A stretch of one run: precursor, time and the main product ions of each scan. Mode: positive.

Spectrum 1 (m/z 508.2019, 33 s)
|Peak m/z|Relative intensity|
|---|---|
|103.0543|11|
|120.0803|856|
|121.0841|80|
|127.0407|16|
|131.0480|29|
|149.0608|54|
|166.0859|1000|
|167.0896|109|

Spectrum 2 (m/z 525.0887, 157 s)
|Peak m/z|Relative intensity|
|---|---|
|363.0367|85|
|410.0606|231|
|411.0767|52|
|412.0601|115|
|425.0391|48|
|485.3554|57|
|497.0717|45|
|525.0869|1000|

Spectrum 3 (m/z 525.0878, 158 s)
|Peak m/z|Relative intensity|
|---|---|
|182.0148|47|
|210.0126|45|
|222.0320|59|
|343.0472|76|
|363.0345|138|
|365.0310|56|
|392.0514|41|
|409.0738|46|
|410.0601|314|
|411.0645|78|
|412.0592|87|
|435.0934|44|
|486.3671|93|
|525.0877|1000|

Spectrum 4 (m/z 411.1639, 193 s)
|Peak m/z|Relative intensity|
|---|---|
|86.0967|76|
|120.0833|103|
|133.1019|49|
|203.0535|88|
|409.1848|86|
|411.1636|1000|

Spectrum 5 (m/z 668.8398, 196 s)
|Peak m/z|Relative intensity|
|---|---|
|120.0805|410|
|136.0759|993|
|186.0874|167|
|219.1153|161|
|283.1443|1000|
|284.1524|103|
|304.1633|117|
|311.1394|563|
|312.1422|96|
|333.1599|121|
|339.2008|89|
|382.1772|178|
|432.2253|106|
|567.2619|96|
|622.0350|727|
|623.0318|101|
|642.3563|753|
|643.3679|277|

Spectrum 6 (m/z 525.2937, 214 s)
|Peak m/z|Relative intensity|
|---|---|
|70.0672|57|
|87.0567|46|
|120.0809|68|
|129.1042|137|
|195.0790|43|
|217.1349|55|
|245.1328|64|
|276.1730|67|
|287.1802|44|
|348.1947|45|
|359.1718|159|
|376.2009|68|
|525.2919|1000|

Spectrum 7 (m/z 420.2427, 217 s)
|Peak m/z|Relative intensity|
|---|---|
|84.0820|64|
|103.0550|53|
|116.0721|225|
|120.0823|1000|
|121.0846|159|
|129.1040|436|
|149.0108|69|
|181.0941|51|
|195.1414|70|
|207.1106|56|
|216.1374|180|
|267.1517|89|
|268.1574|58|
|329.2233|58|

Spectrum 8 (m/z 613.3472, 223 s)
|Peak m/z|Relative intensity|
|---|---|
|70.0673|39|
|120.0822|32|
|129.1037|71|
|136.0795|29|
|145.0624|23|
|157.1023|24|
|229.1590|105|
|613.3491|1000|

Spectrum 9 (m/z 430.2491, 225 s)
|Peak m/z|Relative intensity|
|---|---|
|81.0718|19|
|84.0833|41|
|95.0863|12|
|99.0458|83|
|102.0927|71|
|115.0394|132|
|123.1186|190|
|124.1201|17|
|159.0674|428|
|160.0714|41|
|176.0935|37|
|216.1256|1000|
|217.1286|128|
|218.1295|12|
|242.1414|46|
|243.1431|11|
|298.2030|21|
|430.2473|112|

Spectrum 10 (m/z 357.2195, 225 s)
|Peak m/z|Relative intensity|
|---|---|
|81.0712|62|
|84.0825|138|
|99.0458|216|
|102.0919|98|
|115.0410|171|
|123.1189|356|
|143.0945|236|
|145.0504|235|
|156.1015|106|
|159.0681|430|
|160.0734|81|
|176.0939|63|
|202.1108|561|
|216.1263|1000|
|217.1270|76|
|225.0826|65|
|242.1413|73|
|324.2254|90|

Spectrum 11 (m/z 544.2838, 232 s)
|Peak m/z|Relative intensity|
|---|---|
|85.0311|40|
|105.0710|44|
|107.0873|44|
|119.0869|48|
|121.1026|85|
|130.0885|65|
|145.0504|31|
|147.1188|1000|
|148.1226|99|
|149.1333|25|
|165.1299|334|
|166.1341|42|
|175.1136|74|
|193.1252|711|
|194.1287|80|
|304.1948|65|
|322.2058|252|
|323.2075|59|

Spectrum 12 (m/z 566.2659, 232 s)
|Peak m/z|Relative intensity|
|---|---|
|86.0994|17|
|120.0832|19|
|129.1041|15|
|147.1191|28|
|193.1249|17|
|194.1290|12|
|344.1899|31|
|506.2448|706|
|507.2474|199|
|508.2468|31|
|566.2655|1000|

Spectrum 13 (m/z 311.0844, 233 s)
|Peak m/z|Relative intensity|
|---|---|
|88.0419|31|
|119.0895|29|
|164.0287|1000|
|165.0316|94|
|166.0259|258|
|167.0263|75|
|177.0372|57|
|178.0472|29|
|180.0402|25|
|190.0479|27|
|205.0565|132|
|206.0570|37|
|207.0537|59|
|251.0617|633|
|252.0650|25|
|253.0591|250|

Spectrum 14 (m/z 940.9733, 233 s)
|Peak m/z|Relative intensity|
|---|---|
|70.0667|56|
|120.0803|62|
|136.0791|42|
|147.1142|78|
|169.1380|87|
|197.1316|109|
|204.1373|101|
|283.1829|41|
|301.1917|1000|
|302.1949|146|
|311.1742|64|
|400.2671|87|
|540.2537|41|
|594.2646|37|
|611.2911|38|
|740.8425|42|
|833.4783|35|
|940.9718|485|

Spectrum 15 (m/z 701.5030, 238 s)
|Peak m/z|Relative intensity|
|---|---|
|644.0253|53|
|701.5049|1000|

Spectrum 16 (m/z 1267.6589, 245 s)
|Peak m/z|Relative intensity|
|---|---|
|85.0301|88|
|127.0408|81|
|129.0566|153|
|141.0197|109|
|145.0524|372|
|147.0675|232|
|159.0321|86|
|163.0631|499|
|203.1824|84|
|217.1991|96|
|309.1238|139|
|325.1179|212|
|405.3593|212|
|423.3703|1000|
|424.3738|352|
|441.3813|405|
|442.3849|155|
|599.4068|153|

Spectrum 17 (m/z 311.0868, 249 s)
|Peak m/z|Relative intensity|
|---|---|
|92.0516|191|
|108.0465|340|
|109.0498|26|
|110.0620|26|
|125.0606|26|
|127.0528|33|
|141.0559|36|
|154.0641|98|
|155.0716|79|
|156.0145|405|
|156.0798|1000|
|157.0171|27|
|157.0823|63|
|173.0618|65|
|218.0272|73|
|230.0838|41|
|245.1080|116|
|311.0866|190|

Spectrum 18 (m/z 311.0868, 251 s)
|Peak m/z|Relative intensity|
|---|---|
|92.0516|232|
|108.0465|394|
|109.0493|26|
|110.0620|33|
|125.0609|21|
|127.0529|42|
|141.0560|41|
|154.0642|99|
|155.0717|74|
|156.0145|384|
|156.0800|1000|
|157.0166|26|
|157.0826|67|
|173.0617|71|
|218.0268|69|
|230.0842|35|
|245.1073|101|
|311.0869|152|

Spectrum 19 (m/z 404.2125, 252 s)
|Peak m/z|Relative intensity|
|---|---|
|147.1189|19|
|178.0500|11|
|344.1098|12|
|344.1905|1000|
|345.1930|182|
|346.1950|35|
|404.2135|708|

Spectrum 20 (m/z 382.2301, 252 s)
|Peak m/z|Relative intensity|
|---|---|
|79.0558|36|
|91.0568|49|
|105.0712|137|
|106.0752|29|
|107.0884|34|
|119.0877|161|
|121.1023|260|
|122.1059|29|
|130.0890|27|
|147.1196|1000|
|148.1227|123|
|165.1320|255|
|175.1163|104|
|193.1268|235|
|194.1284|59|
|270.1618|36|
|322.2095|29|
|339.1170|49|

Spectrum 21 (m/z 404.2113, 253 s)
|Peak m/z|Relative intensity|
|---|---|
|140.0721|21|
|147.1191|55|
|344.1884|1000|
|345.1928|169|
|346.1925|35|
|404.2117|706|

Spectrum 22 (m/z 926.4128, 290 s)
|Peak m/z|Relative intensity|
|---|---|
|251.0860|159|
|269.0965|1000|
|270.1002|137|
|398.1588|177|
|416.1665|108|
|417.1663|92|
|431.1517|152|
|515.2396|297|
|516.2428|102|
|518.2130|47|
|560.2602|157|
|561.2612|45|
|677.2936|60|
|722.3149|72|
|764.3555|43|
|765.3571|44|
|923.0338|53|
|926.4105|43|

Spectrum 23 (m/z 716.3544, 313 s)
|Peak m/z|Relative intensity|
|---|---|
|159.1187|17|
|185.0742|69|
|253.1361|113|
|270.1656|44|
|281.1330|1000|
|282.1363|181|
|298.1588|17|
|350.1570|52|
|368.1679|35|
|417.1631|54|
|449.2285|19|
|467.2360|28|
|484.2625|39|
|502.2514|45|
|512.2595|76|
|513.2589|21|
|530.2516|34|
|698.3453|23|

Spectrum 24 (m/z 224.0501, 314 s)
|Peak m/z|Relative intensity|
|---|---|
|102.0490|19|
|128.0506|42|
|129.0585|32|
|131.0029|22|
|137.0164|28|
|149.0126|19|
|156.0585|17|
|164.0022|32|
|164.0289|1000|
|165.0320|125|
|166.0253|324|

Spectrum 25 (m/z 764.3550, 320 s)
|Peak m/z|Relative intensity|
|---|---|
|159.0930|97|
|225.0698|134|
|241.0992|57|
|251.0852|230|
|252.0932|68|
|269.0959|1000|
|270.1035|135|
|286.1255|66|
|388.1746|142|
|391.1803|62|
|398.1574|143|
|416.1642|146|
|417.1596|146|
|515.2388|130|
|518.2147|92|
|560.2677|59|
|647.2713|60|
|764.3529|67|

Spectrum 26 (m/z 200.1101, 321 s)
|Peak m/z|Relative intensity|
|---|---|
|106.0664|107|
|107.0742|113|
|108.0462|65|
|109.0544|1000|
|110.0602|53|
|167.0791|52|
|185.0859|75|
|200.1119|228|

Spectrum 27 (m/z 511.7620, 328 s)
|Peak m/z|Relative intensity|
|---|---|
|107.0875|116|
|133.1028|111|
|135.1198|116|
|149.1342|112|
|161.1338|106|
|189.1661|119|
|207.0352|109|
|219.0205|140|
|261.0326|162|
|279.0423|726|
|280.0674|263|
|293.0212|205|
|335.0349|289|
|425.1018|418|
|481.0934|1000|
|482.0977|183|
|500.2557|554|
|500.7577|381|

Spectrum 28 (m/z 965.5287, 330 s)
|Peak m/z|Relative intensity|
|---|---|
|129.0564|36|
|147.0671|32|
|203.1838|18|
|423.3740|33|
|424.3733|14|
|441.3816|14|
|491.2432|11|
|491.7524|15|
|500.2535|19|
|500.7564|15|
|507.1397|88|
|508.1424|22|
|523.1036|13|
|541.1069|13|
|720.9529|11|
|733.8262|11|
|963.0085|12|
|965.5277|1000|

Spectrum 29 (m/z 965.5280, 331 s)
|Peak m/z|Relative intensity|
|---|---|
|85.0304|22|
|129.0555|15|
|147.0691|15|
|423.3791|20|
|441.3810|13|
|500.2622|16|
|507.1387|80|
|508.1346|12|
|720.9495|13|
|889.9819|15|
|965.5280|1000|

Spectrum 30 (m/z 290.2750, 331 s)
|Peak m/z|Relative intensity|
|---|---|
|74.0622|24|
|88.0775|203|
|118.0877|108|
|122.0821|53|
|242.2143|50|
|242.2521|1000|
|243.2535|171|
|272.2595|26|
|290.2739|496|

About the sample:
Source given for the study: food metagenome
Mass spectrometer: maXis
Preparation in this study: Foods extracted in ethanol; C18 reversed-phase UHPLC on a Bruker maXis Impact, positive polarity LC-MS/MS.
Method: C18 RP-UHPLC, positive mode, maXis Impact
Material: food
Extract: ethanol
Dose: 10x dilution
Title: FOOD Project - Plate 1
